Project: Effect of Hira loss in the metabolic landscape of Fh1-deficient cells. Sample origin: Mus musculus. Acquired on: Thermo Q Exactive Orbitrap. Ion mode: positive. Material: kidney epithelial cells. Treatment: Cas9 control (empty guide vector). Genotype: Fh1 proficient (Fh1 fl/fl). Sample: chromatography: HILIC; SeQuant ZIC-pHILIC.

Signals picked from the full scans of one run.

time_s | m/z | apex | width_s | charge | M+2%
682 | 241.031 | 1.2e6 | 13 | - | -
682 | 129.066 | 7.3e5 | 129 | - | -
682 | 126.102 | 4.9e5 | 7 | - | -
682 | 275.103 | 3.8e5 | 12 | - | -
682 | 284.032 | 3.2e5 | 20 | - | -
682 | 611.233 | 2.8e5 | 8 | - | -
683 | 400.148 | 2.1e6 | 18 | - | -
683 | 88.076 | 2.0e6 | 6 | - | -
683 | 476.199 | 1.6e6 | 17 | 1 | -
683 | 148.060 | 1.5e6 | 17 | - | -
683 | 171.149 | 8.7e5 | 93 | - | -
683 | 158.154 | 7.4e5 | 45 | - | -
683 | 157.097 | 6.8e5 | 43 | - | -
683 | 136.062 | 6.7e5 | 13 | - | -
683 | 168.069 | 6.3e5 | 5 | - | -
683 | 195.122 | 5.5e5 | 8 | - | -
683 | 184.095 | 4.8e5 | 12 | - | -
683 | 186.221 | 4.7e5 | 9 | - | -
683 | 163.098 | 4.5e5 | 10 | - | -
683 | 166.086 | 4.2e5 | 15 | - | -
683 | 187.127 | 4.2e5 | 6 | - | -
683 | 184.049 | 4.0e5 | 16 | - | -
683 | 140.082 | 3.9e5 | 12 | - | -
683 | 184.117 | 3.4e5 | 7 | - | -
683 | 173.092 | 3.2e5 | 15 | - | -
683 | 157.080 | 2.6e5 | 13 | - | -
683 | 104.072 | 2.2e5 | 5 | - | -
685 | 139.098 | 6.6e5 | 12 | - | -
685 | 146.081 | 4.7e5 | 94 | - | -
685 | 168.113 | 4.2e5 | 14 | - | -
685 | 151.096 | 4.0e5 | 24 | - | -
685 | 316.161 | 3.6e5 | 12 | - | -
685 | 325.043 | 3.0e5 | 9 | - | -
686 | 262.103 | 4.6e5 | 5 | - | -
686 | 637.134 | 4.0e5 | 15 | - | -
686 | 149.071 | 3.5e5 | 8 | - | -
686 | 86.071 | 3.5e5 | 5 | - | -
686 | 610.183 | 3.3e5 | 14 | - | -
686 | 587.749 | 3.0e5 | 8 | - | -
686 | 123.040 | 2.9e5 | 23 | - | -
687 | 235.092 | 9.8e5 | 8 | - | -
687 | 422.183 | 4.1e5 | 10 | - | -
688 | 276.118 | 8.4e5 | 9 | - | -
688 | 332.561 | 3.2e5 | 8 | - | -
689 | 204.134 | 2.9e5 | 6 | - | -
689 | 84.044 | 2.7e5 | 10 | - | -
689 | 505.221 | 2.6e5 | 35 | - | -
689 | 80.973 | 2.4e5 | 9 | - | -
690 | 138.055 | 6.3e5 | 10 | - | -
690 | 213.040 | 5.9e5 | 8 | - | -
690 | 587.247 | 4.4e5 | 7 | - | -
690 | 819.121 | 3.8e5 | 7 | - | -
690 | 190.116 | 3.1e5 | 12 | - | -
690 | 455.074 | 3.0e5 | 8 | - | -
690 | 198.113 | 2.8e5 | 12 | - | -
690 | 168.065 | 2.7e5 | 10 | - | -
692 | 625.114 | 1.7e6 | 10 | - | -
692 | 423.078 | 1.2e6 | 7 | - | -
692 | 340.027 | 1.1e6 | 16 | - | -
692 | 290.020 | 1.0e6 | 9 | - | -
692 | 422.035 | 9.0e5 | 10 | - | -
692 | 234.025 | 6.2e5 | 10 | - | -
692 | 292.113 | 5.4e5 | 8 | - | -
692 | 405.009 | 4.2e5 | 8 | - | -
692 | 394.189 | 3.5e5 | 5 | - | -
692 | 245.149 | 2.5e5 | 36 | - | -
693 | 578.273 | 3.0e5 | 19 | - | -
693 | 266.108 | 2.7e5 | 9 | - | -
694 | 630.069 | 3.6e5 | 7 | - | -
694 | 232.140 | 3.3e5 | 10 | - | -
694 | 184.055 | 3.0e5 | 8 | - | -
694 | 336.147 | 3.0e5 | 17 | - | -
694 | 519.126 | 2.9e5 | 6 | - | -
694 | 506.205 | 2.5e5 | 10 | - | -
694 | 291.640 | 2.4e5 | 5 | - | -
695 | 98.983 | 8.9e5 | 27 | - | -
695 | 343.164 | 4.5e5 | 13 | - | -
695 | 212.075 | 4.2e5 | 24 | - | -
695 | 300.201 | 3.4e5 | 7 | - | -
695 | 438.178 | 3.3e5 | 8 | - | -
695 | 212.014 | 3.1e5 | 21 | - | -
695 | 370.232 | 3.1e5 | 6 | - | -
695 | 299.162 | 2.9e5 | 9 | - | -
695 | 328.201 | 2.4e5 | 16 | - | -
696 | 88.076 | 1.9e6 | 22 | - | -
696 | 136.112 | 1.8e6 | 255 | - | -
696 | 324.059 | 1.7e6 | 9 | 1 | -
696 | 212.112 | 8.9e5 | 25 | - | -
696 | 292.102 | 6.9e5 | 7 | - | -
696 | 114.066 | 5.5e5 | 32 | - | -
696 | 184.096 | 2.9e5 | 10 | - | -
696 | 112.050 | 2.7e5 | 8 | - | -
696 | 474.140 | 2.7e5 | 7 | - | -
696 | 626.117 | 2.6e5 | 12 | - | -
696 | 190.097 | 2.4e5 | 9 | - | -
697 | 615.153 | 1.2e6 | 9 | - | -
697 | 274.092 | 6.4e5 | 9 | - | -
698 | 414.259 | 3.7e5 | 7 | - | -
698 | 537.165 | 3.2e5 | 8 | - | -
700 | 155.081 | 3.1e5 | 12 | - | -
701 | 519.178 | 2.6e6 | 36 | 1 | 10
701 | 382.200 | 1.2e6 | 36 | - | -
701 | 262.103 | 8.3e5 | 12 | - | -
701 | 105.074 | 5.0e5 | 16 | - | -
701 | 198.123 | 3.3e5 | 12 | - | -
701 | 358.163 | 2.7e5 | 12 | - | -
701 | 280.121 | 2.6e5 | 14 | - | -
701 | 145.097 | 2.4e5 | 13 | - | -
702 | 445.164 | 1.5e6 | 9 | - | -
702 | 424.185 | 8.0e5 | 37 | - | -
702 | 372.065 | 3.8e5 | 13 | - | -
702 | 473.190 | 3.5e5 | 10 | - | -
702 | 637.134 | 3.1e5 | 10 | - | -
702 | 486.280 | 2.6e5 | 14 | - | -
702 | 439.210 | 2.3e5 | 22 | - | -
703 | 425.178 | 4.4e5 | 17 | - | -
703 | 300.194 | 4.1e5 | 7 | - | -
703 | 196.080 | 3.8e5 | 14 | - | -
703 | 125.107 | 3.5e5 | 43 | - | -
703 | 110.071 | 3.3e5 | 8 | - | -
703 | 89.107 | 3.1e5 | 8 | - | -
703 | 368.257 | 2.2e5 | 9 | - | -
704 | 236.073 | 5.5e5 | 12 | - | -
704 | 330.072 | 4.6e5 | 10 | - | -
704 | 405.199 | 4.6e5 | 7 | - | -
704 | 125.090 | 3.6e5 | 68 | - | -
704 | 212.114 | 3.6e5 | 8 | - | -
704 | 72.081 | 3.4e5 | 8 | - | -
704 | 122.081 | 2.2e5 | 12 | - | -
705 | 148.080 | 3.0e5 | 19 | - | -
707 | 231.133 | 4.8e5 | 321 | - | -
707 | 171.076 | 3.2e5 | 32 | - | -
707 | 233.042 | 2.3e5 | 9 | - | -
708 | 260.196 | 8.5e5 | 12 | - | -
708 | 225.134 | 3.8e5 | 28 | - | -
708 | 610.183 | 3.8e5 | 6 | - | -
708 | 406.202 | 3.5e5 | 16 | - | -
708 | 428.274 | 3.4e5 | 7 | - | -
708 | 259.113 | 3.3e5 | 20 | - | -
708 | 212.128 | 3.1e5 | 12 | - | -
708 | 224.185 | 2.5e5 | 6 | - | -
708 | 425.044 | 2.5e5 | 13 | - | -
708 | 450.018 | 2.4e5 | 7 | - | -
709 | 79.021 | 2.3e6 | 10 | - | -
710 | 223.074 | 3.3e5 | 13 | - | -
711 | 248.087 | 3.5e5 | 10 | - | -
711 | 822.557 | 3.3e5 | 9 | - | -
711 | 388.253 | 2.4e5 | 20 | - | -
712 | 76.076 | 2.9e5 | 12 | - | -
712 | 102.055 | 2.9e5 | 56 | - | -
712 | 250.988 | 2.7e5 | 34 | - | -
712 | 256.927 | 2.6e5 | 5 | - | -
712 | 144.085 | 2.4e5 | 10 | - | -
714 | 822.682 | 2.3e5 | 10 | - | -
714 | 110.060 | 2.2e5 | 13 | - | -
715 | 416.860 | 1.4e6 | 22 | - | -
715 | 433.886 | 7.9e5 | 23 | - | -
715 | 353.920 | 2.4e5 | 23 | - | -
716 | 336.894 | 8.0e5 | 27 | - | -
716 | 344.227 | 3.3e5 | 27 | - | -
717 | 79.021 | 2.5e6 | 10 | - | -
717 | 146.980 | 2.2e6 | 196 | - | -
717 | 148.060 | 1.6e6 | 46 | - | -
717 | 257.149 | 1.4e6 | 337 | - | -
717 | 98.984 | 9.1e5 | 35 | - | -
717 | 190.957 | 6.7e5 | 18 | - | -
717 | 188.958 | 6.6e5 | 28 | - | -
717 | 158.081 | 5.9e5 | 200 | - | -
717 | 176.962 | 5.4e5 | 12 | - | -
717 | 139.050 | 5.3e5 | 54 | - | -
717 | 324.059 | 4.6e5 | 15 | - | -
717 | 177.054 | 4.3e5 | 42 | - | -
717 | 193.133 | 3.4e5 | 60 | - | -
717 | 170.081 | 3.0e5 | 35 | - | -
717 | 155.081 | 3.0e5 | 9 | - | -
717 | 137.115 | 2.9e5 | 6 | - | -
717 | 198.113 | 2.8e5 | 38 | - | -
717 | 84.044 | 2.6e5 | 20 | - | -
717 | 229.117 | 2.6e5 | 12 | - | -
717 | 167.082 | 2.4e5 | 13 | - | -
717 | 179.048 | 2.3e5 | 25 | - | -
717 | 199.108 | 2.3e5 | 16 | - | -
717 | 188.092 | 2.3e5 | 7 | - | -
718 | 180.102 | 2.3e5 | 17 | - | -
721 | 205.082 | 7.1e5 | 13 | - | -
721 | 261.159 | 2.5e5 | 36 | - | -
722 | 276.155 | 2.2e5 | 8 | - | -
723 | 243.026 | 4.6e5 | 21 | - | -
724 | 79.021 | 2.3e6 | 5 | - | -
726 | 184.066 | 4.3e5 | 21 | - | -
726 | 263.052 | 3.0e5 | 12 | - | -
726 | 258.153 | 2.3e5 | 23 | - | -
729 | 438.842 | 7.9e5 | 30 | - | -
732 | 191.066 | 1.1e6 | 10 | - | -
732 | 212.073 | 3.5e5 | 24 | - | -
732 | 212.127 | 2.4e5 | 26 | - | -
734 | 88.076 | 1.9e6 | 30 | - | -
734 | 142.086 | 5.0e5 | 295 | - | -
734 | 261.037 | 3.9e5 | 9 | - | -
734 | 358.875 | 2.4e5 | 17 | - | -
